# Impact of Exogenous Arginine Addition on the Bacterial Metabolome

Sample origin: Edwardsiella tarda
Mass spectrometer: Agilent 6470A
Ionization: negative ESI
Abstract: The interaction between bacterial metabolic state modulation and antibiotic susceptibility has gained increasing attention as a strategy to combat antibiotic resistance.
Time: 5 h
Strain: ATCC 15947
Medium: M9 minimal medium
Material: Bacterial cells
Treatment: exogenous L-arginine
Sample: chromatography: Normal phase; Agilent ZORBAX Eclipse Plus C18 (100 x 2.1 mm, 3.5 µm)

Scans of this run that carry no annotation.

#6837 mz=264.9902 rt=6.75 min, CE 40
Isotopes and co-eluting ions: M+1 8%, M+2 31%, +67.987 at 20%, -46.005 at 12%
79.956 [2] 112.984 [4] 128.994 [2] 166.991 [2] 176.995 [2] 178.992 [11] 197.001 [2] 197.154 [12] 216.965 [2] 216.989 [52] 217.120 [3] 218.814 [4] 218.842 [4] 224.995 [3] 237.146 [4] 244.982 [20] 264.989 [100]

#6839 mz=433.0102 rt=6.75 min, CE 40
116.927 [15] 216.988 [8] 218.061 [36] 218.088 [11] 228.989 [9] 240.989 [20] 268.943 [21] 268.979 [7] 276.989 [17] 278.986 [16] 284.973 [85] 288.990 [9] 296.998 [7] 302.986 [16] 304.983 [8] 306.981 [13] 308.996 [14] 312.989 [10] 324.992 [13] 326.987 [9] 328.989 [9] 332.992 [17] 352.981 [49] 364.984 [21] 372.985 [39] 392.983 [45] 412.995 [37] 433.004 [100]

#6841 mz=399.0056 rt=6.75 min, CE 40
78.958 [15] 92.928 [20] 92.995 [15] 148.918 [12] 171.138 [17] 190.992 [11] 194.924 [16] 218.878 [45] 240.987 [11] 250.992 [10] 252.990 [25] 255.006 [10] 264.989 [12] 268.984 [12] 270.997 [13] 288.989 [19] 290.984 [67] 298.994 [17] 302.988 [19] 309.984 [16] 310.991 [12] 318.977 [63] 328.980 [11] 330.983 [12] 338.984 [81] 350.987 [14] 358.991 [85] 378.978 [100]

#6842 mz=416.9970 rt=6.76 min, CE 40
92.994 [11] 202.992 [12] 216.989 [15] 218.097 [15] 218.124 [70] 228.989 [21] 240.988 [35] 248.996 [16] 252.990 [26] 264.991 [11] 269.006 [14] 272.995 [18] 280.983 [12] 288.987 [41] 290.986 [75] 293.002 [15] 302.986 [11] 306.980 [14] 308.996 [26] 316.986 [21] 326.987 [28] 328.987 [39] 330.985 [11] 336.990 [41] 348.985 [13] 356.984 [90] 376.981 [100] 396.989 [93]

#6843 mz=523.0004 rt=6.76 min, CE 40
78.958 [30] 112.984 [29] 267.197 [24] 268.200 [26] 287.221 [20] 290.986 [20] 295.265 [34] 302.987 [35] 309.985 [23] 326.986 [35] 338.994 [24] 358.992 [26] 362.993 [18] 364.986 [19] 374.988 [24] 376.983 [28] 378.977 [77] 382.986 [22] 396.991 [25] 398.986 [41] 418.996 [20] 422.993 [17] 442.991 [35] 455.244 [22] 462.999 [55] 482.999 [42] 503.006 [56] 522.999 [100]

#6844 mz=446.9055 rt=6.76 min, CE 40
115.919 [6] 118.965 [5] 146.960 [47] 174.955 [100] 234.998 [7] 242.943 [45] 252.989 [7] 268.984 [6] 271.000 [5] 280.984 [5] 288.988 [7] 290.983 [17] 298.990 [16] 300.990 [7] 302.986 [12] 310.930 [7] 318.979 [5] 326.984 [8] 338.986 [16] 340.982 [17] 346.989 [15] 358.992 [5] 366.989 [12] 376.983 [5] 378.982 [7] 386.985 [20] 406.983 [18] 426.988 [26]

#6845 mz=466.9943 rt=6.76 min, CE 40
78.958 [8] 169.122 [7] 214.047 [4] 216.989 [5] 250.992 [5] 251.201 [11] 252.988 [7] 267.196 [9] 268.199 [10] 269.212 [100] 270.215 [26] 272.996 [4] 278.986 [5] 288.991 [5] 290.987 [9] 298.993 [6] 302.986 [15] 322.992 [11] 338.988 [8] 340.982 [12] 342.997 [5] 358.992 [5] 366.979 [7] 386.991 [11] 406.989 [11] 426.989 [15] 446.988 [15] 466.998 [28]

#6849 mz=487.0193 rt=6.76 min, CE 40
86.985 [14] 96.959 [13] 216.987 [16] 228.988 [13] 240.989 [16] 252.989 [27] 272.995 [21] 290.987 [31] 302.984 [100] 312.987 [14] 314.986 [12] 316.984 [16] 322.992 [76] 330.983 [19] 336.990 [13] 338.988 [32] 340.985 [16] 343.001 [53] 358.991 [14] 363.003 [45] 366.985 [26] 376.982 [17] 380.984 [15] 386.987 [27] 406.989 [39] 426.998 [51] 446.987 [57] 466.992 [70]

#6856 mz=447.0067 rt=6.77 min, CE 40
68.994 [4] 146.960 [46] 174.955 [100] 242.943 [35] 250.992 [5] 252.988 [4] 270.999 [4] 278.987 [4] 280.983 [4] 283.001 [4] 286.995 [4] 288.990 [7] 290.984 [15] 298.988 [14] 300.988 [5] 302.987 [11] 310.929 [8] 318.981 [5] 322.991 [6] 326.990 [10] 338.983 [14] 340.985 [12] 346.992 [10] 366.980 [14] 378.985 [4] 386.987 [14] 406.987 [17] 426.984 [23]

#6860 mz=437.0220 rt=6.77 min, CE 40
78.958 [15] 164.926 [22] 216.989 [27] 220.936 [25] 220.962 [21] 252.989 [38] 266.986 [29] 268.237 [25] 272.996 [38] 287.983 [17] 288.990 [42] 290.984 [52] 293.003 [18] 302.986 [24] 308.995 [30] 313.008 [17] 316.984 [27] 326.986 [40] 328.984 [28] 330.981 [18] 336.989 [44] 348.990 [17] 350.987 [14] 352.982 [15] 356.988 [49] 376.982 [95] 396.990 [73] 416.982 [100]

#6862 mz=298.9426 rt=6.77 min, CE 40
79.956 [22] 82.959 [2] 92.995 [2] 98.954 [9] 116.994 [4] 150.987 [2] 152.995 [3] 154.991 [3] 182.986 [2] 187.940 [2] 190.992 [4] 202.992 [1] 204.989 [5] 210.998 [2] 218.276 [10] 218.987 [4] 228.988 [4] 231.931 [2] 232.983 [5] 238.992 [8] 248.995 [3] 250.993 [4] 259.000 [8] 266.962 [2] 267.234 [2] 278.983 [29] 282.995 [3] 298.942 [100]

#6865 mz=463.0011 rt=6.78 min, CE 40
78.958 [3] 267.196 [17] 295.264 [100] 402.978 [3]

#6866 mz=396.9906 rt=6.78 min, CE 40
68.995 [5] 90.932 [28] 112.984 [11] 115.920 [7] 116.995 [6] 146.923 [23] 192.928 [30] 216.988 [7] 219.096 [32] 238.992 [6] 240.988 [28] 252.988 [11] 260.997 [6] 268.983 [7] 287.984 [6] 288.987 [22] 290.985 [56] 293.006 [6] 296.995 [9] 308.992 [10] 316.988 [19] 326.987 [10] 328.980 [23] 336.989 [26] 348.987 [6] 356.983 [47] 376.989 [54] 396.988 [100]

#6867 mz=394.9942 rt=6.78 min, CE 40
68.995 [8] 102.947 [27] 112.985 [8] 146.938 [26] 190.927 [26] 226.992 [9] 227.201 [42] 238.992 [10] 240.988 [23] 246.998 [9] 258.999 [11] 264.990 [14] 268.985 [14] 276.989 [9] 278.987 [20] 286.993 [10] 288.990 [15] 290.987 [17] 295.002 [8] 306.979 [27] 314.984 [65] 326.985 [25] 327.114 [14] 328.985 [13] 334.987 [43] 354.982 [61] 374.988 [72] 394.997 [100]

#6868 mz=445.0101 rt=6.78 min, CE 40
68.994 [13] 104.953 [29] 216.989 [14] 224.837 [19] 224.859 [12] 228.988 [17] 238.993 [13] 240.988 [26] 252.988 [16] 258.999 [12] 276.988 [23] 278.985 [14] 288.989 [22] 290.985 [45] 300.989 [14] 314.987 [29] 318.981 [29] 320.997 [15] 324.990 [36] 328.988 [14] 338.989 [20] 341.001 [13] 344.992 [30] 364.981 [100] 376.983 [29] 384.986 [63] 404.984 [72] 424.995 [80]

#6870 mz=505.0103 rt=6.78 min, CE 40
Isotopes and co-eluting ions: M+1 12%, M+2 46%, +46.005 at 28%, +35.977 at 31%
78.958 [13] 152.995 [12] 174.955 [11] 218.244 [100] 252.988 [19] 253.217 [15] 267.232 [31] 288.987 [13] 290.985 [32] 316.988 [11] 326.987 [14] 328.987 [10] 336.990 [15] 338.986 [13] 340.981 [87] 354.983 [12] 356.992 [14] 360.989 [41] 364.996 [11] 376.987 [31] 380.997 [50] 382.390 [11] 401.000 [18] 404.984 [31] 424.991 [32] 444.994 [35] 464.995 [34] 485.009 [28]

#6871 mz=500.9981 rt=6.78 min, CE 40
78.958 [26] 92.995 [16] 240.987 [18] 276.990 [42] 278.985 [13] 288.992 [20] 290.987 [46] 292.981 [14] 296.996 [51] 312.991 [16] 314.988 [33] 317.002 [37] 324.989 [19] 326.985 [22] 328.983 [24] 330.366 [14] 337.009 [42] 340.988 [13] 356.980 [36] 364.983 [16] 376.981 [24] 380.997 [20] 400.983 [53] 420.990 [40] 440.991 [48] 460.991 [33] 481.002 [47] 500.994 [100]

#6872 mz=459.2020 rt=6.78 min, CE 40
68.994 [27] 92.995 [19] 116.995 [18] 146.960 [20] 218.751 [100] 250.991 [20] 252.990 [20] 264.989 [43] 266.985 [25] 270.997 [19] 283.000 [18] 288.988 [19] 290.983 [24] 292.986 [23] 302.983 [73] 314.986 [32] 330.980 [29] 334.996 [20] 338.985 [64] 350.990 [48] 352.984 [51] 354.981 [44] 358.990 [60] 378.988 [66] 390.985 [40] 398.991 [84] 418.991 [96] 439.000 [83]

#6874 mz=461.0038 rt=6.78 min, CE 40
68.994 [14] 92.995 [10] 106.142 [10] 123.839 [9] 130.993 [9] 154.993 [10] 218.262 [100] 240.990 [14] 252.989 [12] 264.989 [14] 272.995 [12] 276.988 [23] 296.990 [11] 302.987 [18] 312.990 [22] 314.988 [38] 334.994 [10] 340.988 [15] 350.989 [16] 352.987 [41] 360.994 [25] 380.979 [58] 400.984 [68] 406.983 [11] 420.987 [46] 440.988 [52]

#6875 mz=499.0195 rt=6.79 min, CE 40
112.985 [16] 116.994 [17] 152.994 [15] 178.992 [16] 219.180 [100] 226.990 [18] 240.990 [15] 252.986 [16] 254.985 [16] 264.990 [27] 290.985 [19] 302.988 [25] 310.993 [21] 314.984 [55] 328.985 [15] 330.995 [16] 334.991 [24] 350.988 [34] 352.984 [43] 354.997 [21] 364.984 [17] 375.000 [26] 390.986 [18] 398.993 [15] 418.993 [40] 438.981 [24] 458.990 [64] 479.013 [60]

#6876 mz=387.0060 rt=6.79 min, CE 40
112.985 [18] 114.988 [9] 136.893 [13] 202.993 [7] 216.989 [11] 218.783 [45] 222.998 [10] 238.992 [9] 240.989 [16] 250.992 [8] 252.988 [10] 254.984 [8] 266.986 [10] 276.990 [12] 278.986 [15] 280.984 [7] 282.980 [7] 286.993 [11] 290.984 [25] 298.993 [11] 302.986 [11] 306.983 [21] 316.984 [16] 318.976 [27] 326.984 [58] 338.986 [12] 346.991 [61] 366.978 [100]

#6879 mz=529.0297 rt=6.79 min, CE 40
68.994 [43] 218.057 [91] 218.096 [74] 224.834 [48] 240.988 [49] 276.989 [61] 290.987 [39] 292.986 [44] 296.993 [59] 302.985 [38] 314.987 [54] 324.990 [62] 344.996 [61] 352.987 [55] 360.995 [38] 364.993 [57] 382.992 [41] 384.993 [48] 388.992 [48] 400.984 [73] 402.984 [45] 408.987 [55] 424.994 [50] 428.988 [50] 448.992 [86] 468.993 [100] 489.003 [61] 509.003 [43]

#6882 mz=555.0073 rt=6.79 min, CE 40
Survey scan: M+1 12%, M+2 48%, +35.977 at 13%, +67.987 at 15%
58.048 [15] 68.994 [21] 78.958 [26] 112.984 [21] 114.878 [18] 116.994 [17] 152.995 [23] 218.253 [42] 246.996 [15] 267.231 [53] 290.986 [26] 292.989 [20] 314.987 [29] 322.993 [19] 331.001 [16] 338.988 [21] 340.985 [32] 350.995 [17] 360.985 [17] 390.981 [100] 406.996 [21] 410.990 [62] 430.990 [44] 454.994 [24] 474.991 [23] 495.001 [33] 515.006 [29] 534.997 [36]

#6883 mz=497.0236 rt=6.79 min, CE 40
78.958 [18] 92.995 [12] 152.995 [18] 218.164 [100] 228.990 [12] 251.202 [20] 264.989 [28] 266.987 [11] 267.195 [14] 268.200 [24] 269.213 [97] 300.991 [19] 302.986 [26] 312.990 [15] 326.986 [29] 332.995 [14] 340.985 [13] 350.988 [18] 352.986 [21] 372.993 [12] 376.982 [24] 388.988 [26] 396.988 [29] 408.996 [11] 416.991 [30] 436.986 [46] 456.993 [44] 476.998 [40]

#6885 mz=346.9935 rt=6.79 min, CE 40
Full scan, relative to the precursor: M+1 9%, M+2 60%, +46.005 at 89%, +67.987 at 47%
92.995 [4] 116.994 [5] 142.994 [3] 183.006 [3] 190.992 [5] 202.991 [6] 218.986 [5] 228.989 [4] 238.992 [6] 240.989 [27] 249.783 [4] 250.993 [5] 256.983 [4] 259.000 [7] 260.996 [5] 266.984 [5] 276.989 [7] 278.985 [33] 280.984 [4] 286.995 [11] 290.987 [4] 298.994 [10] 306.978 [47] 326.985 [55] 346.991 [100]

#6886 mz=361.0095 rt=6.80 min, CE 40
68.995 [6] 78.958 [7] 116.995 [8] 140.995 [6] 204.990 [8] 216.989 [7] 219.151 [27] 219.176 [7] 220.145 [6] 221.154 [25] 228.989 [7] 236.104 [26] 244.984 [8] 252.987 [40] 254.985 [21] 256.984 [9] 264.989 [6] 266.988 [6] 272.995 [27] 280.980 [22] 290.985 [32] 292.984 [7] 293.175 [20] 300.989 [58] 312.994 [6] 316.985 [6] 320.997 [53] 340.980 [100]

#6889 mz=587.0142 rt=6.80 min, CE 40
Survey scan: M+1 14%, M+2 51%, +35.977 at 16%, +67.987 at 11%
78.958 [19] 89.020 [14] 110.974 [21] 112.984 [16] 116.995 [17] 218.070 [47] 218.096 [100] 250.991 [18] 326.987 [18] 333.988 [15] 343.999 [14] 350.986 [16] 352.983 [39] 362.991 [15] 372.994 [17] 378.988 [17] 382.995 [12] 402.976 [74] 422.986 [35] 442.993 [48] 462.996 [20] 466.985 [17] 486.991 [14] 527.001 [22] 547.008 [20] 567.027 [17] 587.012 [40]

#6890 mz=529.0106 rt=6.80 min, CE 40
68.994 [49] 92.995 [40] 218.053 [63] 218.058 [54] 218.099 [56] 224.847 [43] 264.988 [36] 276.989 [37] 290.987 [38] 295.002 [33] 296.995 [57] 312.991 [49] 314.987 [54] 324.991 [71] 340.984 [45] 344.996 [78] 350.992 [31] 352.982 [35] 364.990 [59] 385.001 [61] 388.988 [41] 400.987 [57] 402.978 [31] 428.989 [81] 448.997 [86] 468.994 [100] 488.999 [86] 509.003 [63]

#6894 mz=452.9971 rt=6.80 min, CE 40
112.984 [100] 180.972 [18] 248.960 [34] 276.990 [5] 304.985 [3] 326.988 [5] 328.984 [3] 352.980 [7] 364.982 [8] 372.992 [6] 392.974 [11] 412.989 [9] 432.986 [9]

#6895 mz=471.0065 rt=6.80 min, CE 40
100.932 [17] 115.920 [31] 130.943 [24] 198.931 [12] 216.988 [11] 228.990 [11] 248.996 [11] 252.989 [11] 264.990 [21] 266.986 [17] 276.988 [12] 278.988 [20] 298.991 [11] 302.987 [16] 314.984 [42] 322.995 [15] 326.988 [12] 342.979 [21] 350.990 [30] 362.988 [22] 364.985 [28] 366.983 [13] 370.989 [29] 390.979 [50] 410.985 [40] 430.992 [40] 450.994 [51] 471.004 [100]

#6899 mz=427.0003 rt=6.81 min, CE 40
68.994 [14] 112.984 [42] 218.191 [100] 222.959 [18] 240.989 [15] 252.989 [27] 266.986 [14] 268.985 [12] 271.000 [15] 276.989 [20] 280.984 [12] 288.991 [15] 290.983 [49] 298.994 [15] 300.990 [24] 302.986 [21] 318.982 [35] 320.997 [17] 326.983 [52] 338.987 [33] 340.984 [31] 342.972 [23] 346.985 [48] 358.991 [49] 366.984 [57] 376.982 [12] 386.987 [73] 406.991 [70]

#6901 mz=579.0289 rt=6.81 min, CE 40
78.958 [30] 102.956 [100] 112.984 [54] 116.994 [27] 217.833 [81] 217.875 [35] 224.827 [32] 238.931 [50] 290.987 [29] 306.919 [47] 308.997 [37] 324.991 [29] 326.986 [90] 342.983 [26] 346.991 [27] 354.979 [35] 362.986 [32] 364.985 [30] 374.987 [73] 394.991 [45] 414.992 [47] 435.005 [25] 458.995 [31] 478.998 [26] 498.992 [27] 518.988 [25] 538.996 [30] 559.006 [30]

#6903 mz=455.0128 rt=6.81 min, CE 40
68.994 [10] 78.958 [15] 112.984 [19] 146.986 [11] 186.999 [9] 217.992 [100] 227.201 [11] 238.992 [10] 266.983 [11] 278.985 [10] 287.222 [59] 288.989 [15] 290.985 [57] 302.986 [10] 304.982 [20] 310.993 [27] 324.244 [9] 326.983 [48] 328.986 [25] 330.997 [42] 346.994 [13] 351.000 [13] 354.985 [30] 368.978 [14] 374.986 [54] 394.989 [39] 414.979 [67] 434.994 [70]

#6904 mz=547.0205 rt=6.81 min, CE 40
152.996 [44] 206.897 [100] 221.822 [82] 264.990 [55] 274.886 [50] 276.990 [55] 297.000 [36] 303.007 [45] 314.988 [97] 323.009 [46] 334.990 [55] 338.990 [38] 342.877 [44] 342.980 [74] 354.996 [41] 362.988 [79] 370.992 [39] 382.992 [76] 398.993 [43] 400.986 [38] 402.994 [61] 423.001 [41] 426.993 [49] 443.009 [34] 466.987 [38] 487.001 [49] 506.992 [42] 526.999 [42]

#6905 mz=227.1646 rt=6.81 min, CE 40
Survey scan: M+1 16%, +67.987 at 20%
70.997 [2] 86.992 [2] 92.994 [5] 102.987 [4] 114.987 [6] 116.994 [2] 128.995 [2] 130.982 [28] 136.851 [1] 140.994 [4] 142.991 [5] 158.978 [35] 159.005 [2] 159.979 [2] 162.998 [4] 165.887 [1] 166.993 [2] 178.991 [6] 186.999 [3] 198.999 [2] 206.987 [9] 207.006 [2] 209.154 [2] 227.165 [100]

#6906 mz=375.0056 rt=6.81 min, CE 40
68.995 [15] 92.995 [8] 102.956 [70] 112.985 [16] 154.992 [14] 178.993 [7] 218.811 [44] 226.992 [7] 232.108 [9] 238.931 [16] 238.995 [10] 240.989 [27] 246.999 [10] 264.990 [18] 266.987 [21] 268.985 [21] 274.992 [11] 278.987 [10] 288.990 [13] 290.986 [11] 294.999 [9] 304.986 [10] 306.977 [28] 314.985 [92] 326.988 [22] 334.989 [59] 354.978 [100] 355.986 [9]

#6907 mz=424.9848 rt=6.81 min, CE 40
68.994 [16] 92.994 [13] 112.984 [21] 174.955 [10] 204.990 [15] 227.201 [28] 240.988 [16] 252.989 [12] 268.983 [15] 276.990 [23] 278.986 [10] 288.989 [14] 290.986 [32] 296.996 [23] 300.989 [12] 304.983 [22] 314.988 [26] 316.982 [13] 318.984 [24] 324.988 [51] 338.989 [15] 340.984 [11] 344.994 [26] 356.976 [10] 364.980 [100] 376.985 [17] 384.986 [71] 404.991 [74]

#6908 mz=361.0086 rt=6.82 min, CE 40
68.994 [8] 92.994 [5] 116.994 [5] 202.992 [6] 204.989 [9] 209.003 [5] 214.991 [6] 216.991 [7] 221.154 [15] 224.997 [6] 228.988 [7] 236.105 [12] 252.989 [49] 254.986 [21] 264.990 [11] 266.986 [7] 272.995 [23] 280.981 [25] 290.985 [32] 293.005 [6] 293.179 [7] 294.981 [11] 300.988 [51] 312.996 [9] 316.986 [6] 320.996 [46] 340.979 [100] 341.986 [6]

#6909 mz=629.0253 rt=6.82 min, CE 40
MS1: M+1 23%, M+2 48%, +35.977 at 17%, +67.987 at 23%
78.958 [25] 92.995 [17] 109.880 [16] 112.984 [20] 146.985 [17] 166.992 [17] 219.202 [100] 219.228 [34] 248.995 [17] 269.214 [24] 324.991 [32] 326.987 [39] 338.987 [30] 344.996 [30] 358.993 [24] 376.986 [36] 385.007 [21] 444.992 [27] 464.995 [28] 466.266 [19] 532.920 [21] 609.033 [21]

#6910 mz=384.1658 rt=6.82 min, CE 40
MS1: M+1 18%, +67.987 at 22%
59.013 [9] 87.044 [4] 112.984 [100] 180.972 [16] 204.103 [5] 240.989 [4] 248.960 [15] 266.104 [17] 266.985 [3] 276.992 [5] 278.987 [6] 296.995 [4] 324.990 [4] 344.985 [3] 363.992 [3] 364.981 [9] 384.166 [42]

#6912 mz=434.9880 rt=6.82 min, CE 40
78.958 [9] 110.984 [6] 167.011 [7] 216.988 [7] 240.990 [9] 266.986 [9] 267.197 [12] 267.232 [100] 270.942 [6] 276.988 [6] 278.986 [6] 284.973 [7] 286.968 [15] 288.991 [7] 290.985 [15] 310.993 [7] 311.975 [13] 314.986 [7] 326.985 [23] 328.981 [16] 331.001 [7] 334.989 [6] 346.990 [8] 350.995 [5] 354.978 [18] 374.986 [23] 394.980 [20] 414.983 [32]

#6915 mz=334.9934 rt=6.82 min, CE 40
100.932 [19] 115.919 [63] 116.995 [12] 130.943 [71] 166.992 [10] 170.986 [6] 178.991 [7] 186.999 [12] 190.992 [6] 198.864 [6] 198.931 [8] 211.000 [7] 216.988 [15] 220.999 [24] 226.992 [10] 228.988 [34] 240.988 [8] 244.984 [14] 246.998 [10] 259.175 [6] 264.989 [13] 266.985 [61] 268.983 [7] 274.994 [18] 294.977 [58] 306.982 [12] 314.984 [91] 334.990 [100]

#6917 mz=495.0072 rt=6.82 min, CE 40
78.958 [11] 112.984 [12] 152.994 [16] 222.960 [5] 240.987 [5] 246.998 [5] 264.990 [4] 267.197 [100] 267.231 [9] 290.951 [8] 290.985 [7] 306.985 [5] 311.008 [4] 326.988 [11] 338.987 [8] 340.983 [5] 342.982 [5] 346.939 [8] 346.993 [5] 364.982 [5] 368.981 [5] 370.993 [5] 374.989 [11] 394.987 [7] 414.979 [20] 434.987 [20] 454.991 [19] 474.991 [18]

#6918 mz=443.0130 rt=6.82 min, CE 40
68.995 [15] 92.994 [14] 102.955 [83] 112.984 [31] 216.988 [11] 218.985 [12] 238.931 [34] 240.989 [18] 266.986 [24] 276.989 [21] 288.986 [13] 290.988 [21] 292.983 [18] 293.197 [10] 296.994 [14] 314.987 [53] 318.980 [13] 322.994 [12] 326.987 [20] 334.993 [16] 342.979 [54] 352.983 [23] 354.991 [12] 362.984 [57] 374.987 [15] 382.992 [64] 402.979 [100] 422.986 [80]

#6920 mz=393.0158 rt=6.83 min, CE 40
68.994 [11] 115.919 [7] 192.989 [11] 218.085 [40] 218.112 [20] 224.995 [7] 228.988 [7] 240.989 [13] 256.984 [10] 257.155 [13] 264.988 [37] 266.987 [19] 268.982 [8] 276.989 [19] 278.986 [13] 284.996 [16] 292.986 [24] 302.986 [26] 304.986 [7] 306.983 [23] 312.989 [43] 316.983 [8] 324.991 [16] 326.987 [8] 332.996 [43] 352.981 [100] 364.983 [9] 372.987 [78]

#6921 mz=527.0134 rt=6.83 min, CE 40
78.958 [62] 116.995 [35] 152.995 [62] 216.988 [36] 264.991 [56] 267.231 [32] 290.988 [39] 295.264 [46] 302.986 [58] 314.988 [100] 338.999 [36] 342.977 [44] 348.992 [33] 350.988 [39] 352.988 [39] 358.997 [40] 366.993 [33] 376.987 [44] 380.977 [45] 382.993 [59] 386.986 [34] 426.983 [66] 438.990 [42] 446.991 [92] 466.989 [68] 472.315 [33] 486.995 [97] 506.999 [98]

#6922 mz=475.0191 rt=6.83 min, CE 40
70.103 [8] 85.072 [8] 218.198 [100] 242.987 [10] 266.986 [9] 276.989 [11] 278.985 [8] 290.987 [16] 302.985 [12] 326.987 [28] 328.986 [13] 340.985 [10] 346.992 [10] 350.983 [12] 354.985 [25] 364.983 [17] 368.977 [12] 370.991 [9] 374.984 [42] 376.983 [10] 386.986 [10] 394.996 [31] 414.981 [59] 434.988 [51] 454.988 [38]

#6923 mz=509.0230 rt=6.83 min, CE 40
68.995 [40] 92.995 [31] 146.960 [40] 174.956 [81] 218.160 [46] 218.197 [100] 252.989 [34] 264.991 [35] 276.991 [45] 286.973 [51] 300.991 [35] 302.985 [36] 304.914 [67] 314.988 [35] 324.990 [30] 340.987 [38] 342.982 [37] 352.982 [34] 380.984 [33] 388.989 [52] 400.989 [43] 402.978 [30] 404.978 [35] 408.987 [76] 428.996 [72] 448.990 [51] 468.991 [62] 489.005 [93]

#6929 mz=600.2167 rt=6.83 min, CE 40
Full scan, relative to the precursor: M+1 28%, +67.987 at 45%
78.958 [18] 92.118 [4] 110.975 [4] 112.985 [14] 127.111 [5] 140.011 [5] 152.994 [5] 196.038 [14] 217.827 [8] 217.849 [41] 223.207 [4] 267.197 [100] 268.199 [4] 326.665 [3] 326.986 [4] 376.985 [10] 396.990 [7] 457.005 [4] 464.240 [70] 532.230 [8]

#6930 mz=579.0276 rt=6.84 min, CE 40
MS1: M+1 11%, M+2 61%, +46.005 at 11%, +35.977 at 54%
51.081 [19] 92.994 [22] 102.955 [100] 112.984 [24] 152.995 [41] 228.989 [24] 238.930 [25] 248.105 [20] 264.988 [23] 276.987 [21] 288.989 [24] 290.984 [27] 296.994 [20] 306.919 [31] 315.004 [20] 326.985 [81] 346.989 [19] 354.980 [39] 366.999 [29] 374.987 [55] 394.992 [20] 414.984 [35] 435.001 [28] 455.006 [27] 499.004 [23] 519.009 [28] 539.010 [24] 558.990 [20]

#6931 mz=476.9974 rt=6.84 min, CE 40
67.078 [11] 139.973 [10] 219.161 [92] 240.988 [18] 264.988 [19] 272.996 [12] 288.990 [31] 302.986 [31] 304.998 [12] 308.997 [12] 312.991 [14] 320.996 [17] 326.987 [32] 332.999 [16] 340.981 [16] 342.979 [12] 350.989 [12] 356.996 [34] 376.981 [77] 388.988 [13] 390.977 [12] 396.991 [47] 416.991 [54] 436.995 [48] 456.990 [56] 468.183 [11] 477.001 [100]
